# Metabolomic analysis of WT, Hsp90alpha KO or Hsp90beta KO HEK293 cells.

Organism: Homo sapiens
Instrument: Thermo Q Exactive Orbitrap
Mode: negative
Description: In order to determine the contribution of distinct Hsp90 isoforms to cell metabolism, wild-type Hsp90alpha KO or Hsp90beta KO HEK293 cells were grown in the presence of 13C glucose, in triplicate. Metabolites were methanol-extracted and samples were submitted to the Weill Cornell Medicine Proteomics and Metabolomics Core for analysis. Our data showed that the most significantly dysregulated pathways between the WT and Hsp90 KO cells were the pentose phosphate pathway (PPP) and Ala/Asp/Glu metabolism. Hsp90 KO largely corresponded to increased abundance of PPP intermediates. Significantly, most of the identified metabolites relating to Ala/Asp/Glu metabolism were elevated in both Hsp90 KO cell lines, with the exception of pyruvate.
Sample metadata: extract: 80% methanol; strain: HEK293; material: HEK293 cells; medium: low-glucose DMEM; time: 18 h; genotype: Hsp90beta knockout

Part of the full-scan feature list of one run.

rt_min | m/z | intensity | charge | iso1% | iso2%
10.63 | 216.018 | 1.1e5 | - | - | -
10.63 | 210.931 | 1.1e5 | - | - | -
10.63 | 721.072 | 1.0e5 | - | - | -
10.63 | 193.082 | 1.0e5 | - | - | -
10.63 | 662.609 | 9.8e4 | 1 | 44 | -
10.63 | 877.176 | 9.3e4 | - | - | -
10.63 | 213.008 | 8.1e4 | - | - | -
10.63 | 261.066 | 7.4e4 | - | - | -
10.63 | 993.679 | 7.0e4 | 2 | 98 | -
10.63 | 116.929 | 7.0e4 | - | - | -
10.63 | 708.120 | 6.8e4 | - | - | -
10.63 | 187.072 | 6.2e4 | - | - | -
10.63 | 583.048 | 5.7e4 | - | - | -
10.63 | 77.566 | 4.4e4 | - | - | -
10.63 | 162.982 | 4.2e4 | - | - | -
10.65 | 358.125 | 2.2e5 | - | - | -
10.65 | 347.103 | 2.2e5 | 1 | 28 | -
10.65 | 667.124 | 1.7e5 | 1 | 21 | -
10.65 | 339.063 | 1.6e5 | - | - | -
10.65 | 206.049 | 1.1e5 | - | - | -
10.65 | 361.045 | 8.0e4 | - | - | -
10.65 | 405.109 | 7.7e4 | - | - | -
10.65 | 129.031 | 7.3e4 | - | - | -
10.65 | 230.103 | 7.1e4 | - | - | -
10.65 | 357.141 | 6.4e4 | - | - | -
10.65 | 201.077 | 5.7e4 | - | - | -
10.65 | 140.072 | 5.4e4 | - | - | -
10.65 | 198.054 | 4.9e4 | - | - | -
10.65 | 154.051 | 4.7e4 | - | - | -
10.65 | 181.026 | 3.6e4 | - | - | -
10.67 | 229.083 | 4.9e5 | - | - | -
10.67 | 349.111 | 4.0e5 | - | - | -
10.67 | 228.051 | 3.2e5 | - | - | -
10.67 | 134.943 | 3.2e5 | - | - | -
10.67 | 208.934 | 2.8e5 | - | - | -
10.67 | 174.947 | 2.4e5 | - | - | -
10.67 | 136.892 | 2.4e5 | - | - | -
10.67 | 148.061 | 2.4e5 | - | - | -
10.67 | 237.124 | 1.6e5 | - | - | -
10.67 | 421.158 | 1.1e5 | - | - | -
10.67 | 282.065 | 1.1e5 | - | - | -
10.67 | 362.102 | 9.9e4 | - | - | -
10.67 | 189.079 | 9.6e4 | - | - | -
10.67 | 664.616 | 9.1e4 | 2 | 100 | -
10.67 | 104.007 | 8.8e4 | - | - | -
10.67 | 135.895 | 8.3e4 | - | - | -
10.67 | 446.145 | 7.4e4 | - | - | -
10.67 | 273.101 | 6.4e4 | - | - | -
10.67 | 97.973 | 6.1e4 | - | - | -
10.67 | 180.030 | 5.9e4 | - | - | -
10.67 | 168.836 | 5.3e4 | - | - | -
10.67 | 178.978 | 5.1e4 | - | - | -
10.69 | 272.007 | 2.0e5 | - | - | -
10.69 | 256.113 | 1.2e5 | - | - | -
10.69 | 312.131 | 1.0e5 | - | - | -
10.69 | 145.014 | 5.6e4 | - | - | -
10.71 | 720.070 | 3.7e5 | - | - | -
10.71 | 104.038 | 3.3e5 | - | - | -
10.71 | 126.905 | 8.9e4 | - | - | -
10.71 | 78.238 | 8.0e4 | - | - | -
10.71 | 145.070 | 5.5e4 | - | - | -
10.71 | 182.013 | 4.5e4 | - | - | -
10.73 | 72.009 | 4.2e5 | - | - | -
10.73 | 200.056 | 7.5e4 | - | - | -
10.73 | 274.004 | 6.7e4 | - | - | -
10.73 | 147.041 | 6.5e4 | - | - | -
10.73 | 169.062 | 6.4e4 | - | - | -
10.73 | 213.936 | 6.4e4 | - | - | -
10.75 | 161.994 | 3.7e5 | - | - | -
10.75 | 143.022 | 2.3e5 | - | - | -
10.75 | 351.108 | 1.3e5 | - | - | -
10.75 | 435.119 | 1.2e5 | - | - | -
10.75 | 150.886 | 9.9e4 | - | - | -
10.75 | 170.057 | 9.4e4 | - | - | -
10.75 | 162.077 | 9.2e4 | - | - | -
10.75 | 88.988 | 8.1e4 | - | - | -
10.75 | 220.069 | 7.9e4 | - | - | -
10.75 | 299.103 | 7.7e4 | - | - | -
10.75 | 417.109 | 6.6e4 | - | - | -
10.75 | 91.031 | 6.4e4 | - | - | -
10.75 | 199.955 | 6.2e4 | - | - | -
10.75 | 119.916 | 5.9e4 | - | - | -
10.75 | 391.123 | 5.7e4 | - | - | -
10.75 | 778.032 | 5.6e4 | - | - | -
10.77 | 348.087 | 3.7e5 | - | - | -
10.77 | 105.032 | 1.8e5 | - | - | -
10.77 | 389.126 | 1.7e5 | - | - | -
10.77 | 432.129 | 1.6e5 | - | - | -
10.77 | 246.057 | 1.5e5 | - | - | -
10.77 | 163.991 | 1.4e5 | - | - | -
10.77 | 292.090 | 1.3e5 | - | - | -
10.77 | 263.071 | 8.9e4 | - | - | -
10.77 | 145.019 | 8.8e4 | - | - | -
10.77 | 407.124 | 8.5e4 | - | - | -
10.77 | 217.063 | 7.1e4 | - | - | -
10.77 | 170.833 | 6.6e4 | - | - | -
10.77 | 377.113 | 6.5e4 | - | - | -
10.77 | 197.958 | 6.4e4 | - | - | -
10.77 | 110.899 | 5.5e4 | - | - | -
10.77 | 294.087 | 5.3e4 | - | - | -
10.77 | 150.002 | 5.3e4 | - | - | -
10.79 | 231.098 | 4.7e5 | 1 | 12 | -
10.79 | 343.091 | 3.9e5 | 1 | 15 | 33
10.79 | 267.072 | 1.5e5 | - | - | -
10.79 | 152.884 | 1.3e5 | - | - | -
10.79 | 160.061 | 1.1e5 | - | - | -
10.79 | 288.085 | 9.1e4 | - | - | -
10.79 | 104.063 | 8.7e4 | - | - | -
10.79 | 125.001 | 8.5e4 | - | - | -
10.79 | 299.119 | 6.8e4 | - | - | -
10.79 | 139.051 | 5.7e4 | - | - | -
10.79 | 188.093 | 5.3e4 | - | - | -
10.79 | 507.081 | 4.1e4 | - | - | -
10.79 | 275.082 | 3.7e4 | - | - | -
10.81 | 250.093 | 9.5e4 | - | - | -
10.81 | 845.185 | 8.0e4 | - | - | -
10.81 | 152.030 | 7.0e4 | - | - | -
10.81 | 286.070 | 6.5e4 | - | - | -
10.81 | 378.088 | 6.1e4 | - | - | -
10.81 | 222.044 | 5.5e4 | - | - | -
10.81 | 350.103 | 5.0e4 | - | - | -
10.83 | 270.065 | 3.1e5 | - | - | -
10.83 | 220.093 | 1.6e5 | - | - | -
10.83 | 305.063 | 1.1e5 | - | - | -
10.83 | 230.086 | 5.8e4 | - | - | -
10.83 | 175.085 | 5.5e4 | - | - | -
10.83 | 128.040 | 4.5e4 | - | - | -
10.83 | 169.025 | 4.4e4 | - | - | -
10.83 | 241.094 | 3.6e4 | - | - | -
10.85 | 278.074 | 3.3e5 | - | - | -
10.85 | 275.994 | 1.8e5 | - | - | -
10.85 | 277.991 | 1.1e5 | - | - | -
10.85 | 217.083 | 1.1e5 | - | - | -
10.85 | 118.042 | 8.3e4 | - | - | -
10.85 | 203.056 | 5.9e4 | - | - | -
10.85 | 248.044 | 5.0e4 | - | - | -
10.85 | 113.989 | 3.7e4 | - | - | -
10.87 | 78.959 | 3.6e5 | - | - | -
10.87 | 459.060 | 2.6e5 | - | - | -
10.87 | 236.077 | 2.6e5 | - | - | -
10.87 | 461.057 | 1.7e5 | - | - | -
10.87 | 642.131 | 1.4e5 | - | - | -
10.87 | 202.072 | 1.2e5 | - | - | -
10.87 | 272.054 | 1.2e5 | - | - | -
10.87 | 280.071 | 1.1e5 | - | - | -
10.87 | 266.088 | 1.1e5 | - | - | -
10.87 | 179.066 | 1.0e5 | - | - | -
10.87 | 382.032 | 1.0e5 | - | - | -
10.87 | 275.088 | 9.4e4 | - | - | -
10.87 | 644.128 | 9.3e4 | - | - | -
10.87 | 187.061 | 7.8e4 | - | - | -
10.87 | 154.051 | 6.7e4 | - | - | -
10.87 | 157.062 | 6.5e4 | - | - | -
10.87 | 91.031 | 6.0e4 | - | - | -
10.87 | 284.267 | 6.0e4 | - | - | -
10.87 | 101.061 | 5.8e4 | - | - | -
10.87 | 149.024 | 5.3e4 | - | - | -
10.87 | 213.026 | 5.3e4 | - | - | -
10.87 | 107.053 | 4.3e4 | - | - | -
10.87 | 180.066 | 4.3e4 | - | - | -
10.87 | 221.060 | 4.0e4 | - | - | -
10.87 | 495.037 | 3.9e4 | - | - | -
10.87 | 127.076 | 3.5e4 | - | - | -
10.89 | 349.066 | 3.8e5 | - | - | -
10.89 | 286.060 | 2.9e5 | - | - | -
10.89 | 272.108 | 2.3e5 | - | - | -
10.89 | 350.069 | 2.0e5 | - | - | -
10.89 | 159.066 | 1.5e5 | - | - | -
10.89 | 157.025 | 4.8e4 | - | - | -
10.89 | 165.067 | 4.8e4 | - | - | -
10.89 | 153.019 | 4.7e4 | - | - | -
10.89 | 162.031 | 4.4e4 | - | - | -
10.89 | 116.043 | 4.3e4 | - | - | -
10.89 | 152.002 | 4.2e4 | - | - | -
10.89 | 218.103 | 4.2e4 | - | - | -
10.89 | 122.033 | 3.5e4 | - | - | -
10.91 | 249.055 | 1.9e5 | - | - | -
10.91 | 185.057 | 7.7e4 | - | - | -
10.91 | 140.046 | 7.6e4 | - | - | -
10.91 | 127.003 | 7.0e4 | - | - | -
10.91 | 218.020 | 6.8e4 | - | - | -
10.92 | 986.300 | 1.5e5 | 1 | 53 | 74
10.92 | 116.972 | 1.4e5 | - | - | -
10.92 | 950.322 | 7.6e4 | - | - | -
10.92 | 161.036 | 6.9e4 | - | - | -
10.92 | 171.981 | 6.1e4 | - | - | -
10.92 | 163.040 | 4.2e4 | - | - | -
10.94 | 803.224 | 3.5e5 | 1 | 36 | 81
10.94 | 767.246 | 2.3e5 | - | - | -
10.94 | 280.035 | 1.4e5 | - | - | -
10.94 | 769.243 | 9.7e4 | - | - | -
10.94 | 299.100 | 9.0e4 | - | - | -
10.94 | 807.219 | 6.9e4 | - | - | -
10.94 | 165.019 | 6.8e4 | - | - | -
10.94 | 185.118 | 6.4e4 | - | - | -
10.94 | 83.090 | 5.5e4 | - | - | -
10.94 | 184.151 | 5.4e4 | - | - | -
10.94 | 217.950 | 5.3e4 | - | - | -
10.94 | 153.959 | 5.0e4 | - | - | -
10.94 | 138.056 | 4.2e4 | - | - | -
10.96 | 287.101 | 1.9e5 | - | - | -
10.96 | 127.040 | 1.5e5 | - | - | -
10.96 | 168.031 | 1.4e5 | - | - | -
10.96 | 441.072 | 1.2e5 | - | - | -
10.96 | 242.060 | 1.1e5 | - | - | -
10.96 | 90.019 | 1.1e5 | - | - | -
10.96 | 70.470 | 9.5e4 | - | - | -
10.96 | 182.059 | 9.4e4 | - | - | -
10.96 | 245.054 | 9.3e4 | - | - | -
10.96 | 192.018 | 8.2e4 | - | - | -
10.96 | 213.186 | 8.0e4 | - | - | -
10.96 | 258.006 | 7.1e4 | - | - | -
10.96 | 168.100 | 6.6e4 | - | - | -
10.96 | 332.351 | 6.4e4 | - | - | -
10.96 | 118.969 | 6.2e4 | - | - | -
10.96 | 130.014 | 6.2e4 | - | - | -
10.96 | 180.030 | 5.1e4 | - | - | -
10.96 | 88.575 | 4.1e4 | - | - | -
10.98 | 256.009 | 4.1e5 | - | - | -
10.98 | 529.122 | 2.5e5 | 1 | 21 | -
10.98 | 154.014 | 1.9e5 | - | - | -
10.98 | 151.040 | 1.3e5 | - | - | -
10.98 | 220.021 | 1.1e5 | - | - | -
10.98 | 220.887 | 7.1e4 | - | - | -
10.98 | 241.217 | 6.5e4 | - | - | -
11.00 | 122.985 | 5.2e5 | - | - | -
11.00 | 257.091 | 2.0e5 | - | - | -
11.00 | 200.068 | 1.9e5 | - | - | -
11.00 | 198.061 | 1.2e5 | - | - | -
11.00 | 624.144 | 1.2e5 | - | - | -
11.00 | 534.138 | 8.8e4 | - | - | -
11.00 | 155.071 | 8.8e4 | - | - | -
11.00 | 324.083 | 7.4e4 | - | - | -
11.00 | 250.103 | 6.8e4 | - | - | -
11.00 | 166.051 | 6.6e4 | - | - | -
11.00 | 768.248 | 6.6e4 | - | - | -
11.00 | 311.100 | 6.4e4 | - | - | -
11.00 | 90.516 | 6.4e4 | - | - | -
11.00 | 190.004 | 3.8e4 | - | - | -
11.00 | 194.057 | 3.6e4 | - | - | -
11.02 | 218.027 | 3.7e5 | - | - | -
11.02 | 155.002 | 3.0e5 | - | - | -
11.02 | 243.077 | 2.8e5 | - | - | -
11.02 | 243.098 | 2.8e5 | - | - | -
11.02 | 169.040 | 2.5e5 | - | - | -
11.02 | 219.033 | 1.9e5 | - | - | -
11.02 | 171.066 | 1.1e5 | - | - | -
11.02 | 220.024 | 8.4e4 | - | - | -
11.02 | 411.130 | 8.2e4 | - | - | -
11.02 | 221.030 | 7.0e4 | - | - | -
11.02 | 109.977 | 6.8e4 | - | - | -
11.02 | 181.025 | 5.5e4 | - | - | -
11.02 | 112.988 | 3.6e4 | - | - | -
11.04 | 891.270 | 3.0e5 | 1 | 31 | 64
11.04 | 608.214 | 1.4e5 | - | - | -
11.04 | 86.025 | 8.9e4 | - | - | -
11.04 | 140.868 | 7.0e4 | - | - | -
11.04 | 193.026 | 6.5e4 | - | - | -
11.04 | 211.134 | 3.6e4 | - | - | -
11.06 | 283.264 | 3.2e5 | - | - | -
11.06 | 337.094 | 2.9e5 | - | - | -
11.06 | 321.087 | 2.3e5 | - | - | -
11.06 | 99.009 | 1.9e5 | - | - | -
11.06 | 128.010 | 1.3e5 | - | - | -
11.06 | 100.004 | 1.2e5 | - | - | -
11.06 | 180.041 | 9.9e4 | - | - | -
11.06 | 95.961 | 9.5e4 | - | - | -
11.06 | 97.167 | 8.6e4 | - | - | -
11.06 | 270.101 | 8.5e4 | - | - | -
11.06 | 373.070 | 7.5e4 | - | - | -
11.06 | 203.913 | 4.0e4 | - | - | -
11.06 | 230.068 | 3.5e4 | - | - | -
11.06 | 225.064 | 3.5e4 | - | - | -
11.08 | 708.194 | 4.7e5 | 1 | 26 | 47
11.08 | 76.521 | 3.9e5 | - | - | -
11.08 | 672.214 | 2.5e5 | 1 | 18 | -
11.08 | 148.052 | 2.2e5 | - | - | -
11.08 | 334.126 | 1.1e5 | - | - | -
11.08 | 330.999 | 3.7e4 | - | - | -
11.10 | 525.119 | 3.9e5 | 1 | 26 | 39
11.10 | 305.933 | 1.6e5 | - | - | -
11.10 | 342.053 | 1.5e5 | - | - | -
11.10 | 254.078 | 1.5e5 | - | - | -
11.10 | 143.046 | 1.4e5 | - | - | -
11.10 | 131.448 | 1.3e5 | - | - | -
11.10 | 127.003 | 9.6e4 | - | - | -
11.10 | 171.077 | 8.1e4 | - | - | -
11.10 | 84.852 | 7.8e4 | - | - | -
11.10 | 107.074 | 7.8e4 | - | - | -
11.12 | 87.011 | 1.7e5 | - | - | -
11.12 | 399.261 | 1.3e5 | - | - | -
11.12 | 130.060 | 1.2e5 | - | - | -
11.12 | 99.818 | 9.0e4 | - | - | -
11.12 | 123.009 | 8.4e4 | - | - | -
11.12 | 178.062 | 8.0e4 | - | - | -
11.12 | 344.050 | 7.3e4 | - | - | -
11.12 | 155.825 | 7.0e4 | - | - | -
11.12 | 723.564 | 4.0e4 | - | - | -
11.12 | 117.075 | 3.8e4 | - | - | -
11.14 | 76.521 | 4.7e5 | - | - | -
11.14 | 73.029 | 1.9e5 | - | - | -
11.14 | 241.012 | 1.9e5 | - | - | -
11.14 | 304.061 | 1.7e5 | - | - | -
11.14 | 221.066 | 1.1e5 | - | - | -
11.14 | 254.066 | 9.1e4 | - | - | -
11.14 | 239.129 | 3.6e4 | - | - | -
11.16 | 247.032 | 4.1e5 | - | - | -
11.16 | 288.066 | 3.6e5 | 1 | 10 | -
11.16 | 979.317 | 3.6e5 | 1 | 38 | 29
11.16 | 151.061 | 1.1e5 | - | - | -
11.16 | 228.099 | 7.3e4 | - | - | -
11.16 | 177.034 | 6.3e4 | - | - | -
11.16 | 113.061 | 3.8e4 | - | - | -
11.16 | 86.860 | 3.5e4 | - | - | -
11.18 | 149.056 | 5.1e5 | - | - | -
11.18 | 306.110 | 1.7e5 | - | - | -
11.18 | 306.216 | 1.5e5 | - | - | -
11.18 | 127.020 | 1.1e5 | - | - | -
11.18 | 108.867 | 6.5e4 | - | - | -
11.18 | 653.145 | 4.5e4 | - | - | -
11.20 | 635.147 | 1.9e5 | - | - | -
11.20 | 305.939 | 1.2e5 | - | - | -
11.20 | 123.020 | 1.0e5 | - | - | -
11.20 | 160.007 | 8.3e4 | - | - | -
11.20 | 183.005 | 3.3e4 | - | - | -
11.22 | 797.243 | 3.0e5 | 1 | 51 | -
11.22 | 365.088 | 2.0e5 | - | - | -
11.22 | 548.154 | 1.5e5 | - | - | -
11.22 | 100.004 | 1.5e5 | - | - | -
11.22 | 819.274 | 1.4e5 | - | - | -
11.22 | 305.069 | 9.2e4 | - | - | -
11.22 | 169.689 | 7.9e4 | - | - | -
11.22 | 554.118 | 7.7e4 | - | - | -
11.22 | 611.149 | 4.5e4 | - | - | -
11.24 | 157.123 | 4.0e5 | - | - | -
11.24 | 307.060 | 1.5e5 | - | - | -
11.24 | 171.020 | 1.1e5 | - | - | -
11.24 | 131.090 | 1.0e5 | - | - | -
11.24 | 818.221 | 1.0e5 | - | - | -
11.24 | 280.103 | 9.5e4 | - | - | -
11.24 | 367.085 | 9.3e4 | - | - | -
11.26 | 146.092 | 3.3e5 | - | - | -
11.26 | 122.025 | 2.2e5 | - | - | -
11.26 | 85.203 | 2.1e5 | - | - | -
11.26 | 148.045 | 1.6e5 | - | - | -
11.26 | 157.050 | 1.1e5 | - | - | -
11.26 | 97.041 | 1.0e5 | - | - | -
11.26 | 270.076 | 9.9e4 | - | - | -
11.26 | 127.003 | 7.7e4 | - | - | -
11.26 | 136.950 | 7.2e4 | - | - | -
11.28 | 83.025 | 3.1e5 | - | - | -
11.28 | 659.236 | 1.7e5 | - | - | -
11.28 | 403.059 | 1.7e5 | - | - | -
11.28 | 184.038 | 1.2e5 | - | - | -
11.28 | 164.035 | 9.1e4 | - | - | -
11.28 | 250.093 | 9.0e4 | - | - | -
11.30 | 146.000 | 4.5e5 | - | - | -
11.30 | 137.036 | 2.3e5 | - | - | -
11.30 | 431.090 | 1.7e5 | - | - | -
11.30 | 173.082 | 1.3e5 | - | - | -
11.30 | 511.124 | 1.1e5 | - | - | -
11.30 | 156.912 | 1.0e5 | - | - | -
11.30 | 132.049 | 5.0e4 | - | - | -
11.30 | 301.080 | 5.0e4 | - | - | -
11.30 | 84.325 | 3.8e4 | - | - | -
11.32 | 476.165 | 4.4e5 | 1 | 24 | 29
11.32 | 228.049 | 2.3e5 | - | - | -
11.32 | 277.049 | 6.0e4 | - | - | -
11.32 | 80.274 | 5.1e4 | - | - | -
11.32 | 91.031 | 4.8e4 | - | - | -
11.33 | 193.035 | 2.5e5 | - | - | -
11.33 | 475.111 | 2.1e5 | 1 | 15 | -
11.33 | 308.098 | 1.5e5 | - | - | -
11.33 | 129.032 | 1.3e5 | - | - | -
11.33 | 498.147 | 1.2e5 | - | - | -
11.33 | 81.103 | 9.5e4 | - | - | -
11.35 | 314.118 | 3.4e5 | - | - | -
11.35 | 168.028 | 2.0e5 | - | - | -
11.35 | 416.141 | 1.8e5 | - | - | -
11.35 | 81.105 | 1.6e5 | - | - | -
11.35 | 459.086 | 1.4e5 | - | - | -
11.35 | 151.051 | 1.2e5 | - | - | -
11.35 | 112.988 | 4.9e4 | - | - | -
11.37 | 291.077 | 4.6e5 | - | - | -
11.37 | 168.024 | 3.9e5 | - | - | -
11.37 | 155.002 | 3.7e5 | - | - | -
11.37 | 593.147 | 2.1e5 | - | - | -
11.37 | 244.022 | 2.0e5 | - | - | -
11.37 | 338.066 | 1.3e5 | - | - | -
11.37 | 331.046 | 8.3e4 | - | - | -
11.37 | 658.182 | 5.9e4 | - | - | -
11.37 | 782.243 | 4.9e4 | - | - | -
11.39 | 599.167 | 3.9e5 | - | - | -
11.39 | 146.025 | 2.9e5 | - | - | -
11.39 | 99.009 | 2.0e5 | - | - | -
11.39 | 199.038 | 2.0e5 | - | - | -
11.39 | 475.146 | 1.9e5 | - | - | -
11.39 | 185.082 | 1.3e5 | - | - | -
11.39 | 185.057 | 1.2e5 | - | - | -
11.39 | 343.091 | 1.0e5 | - | - | -
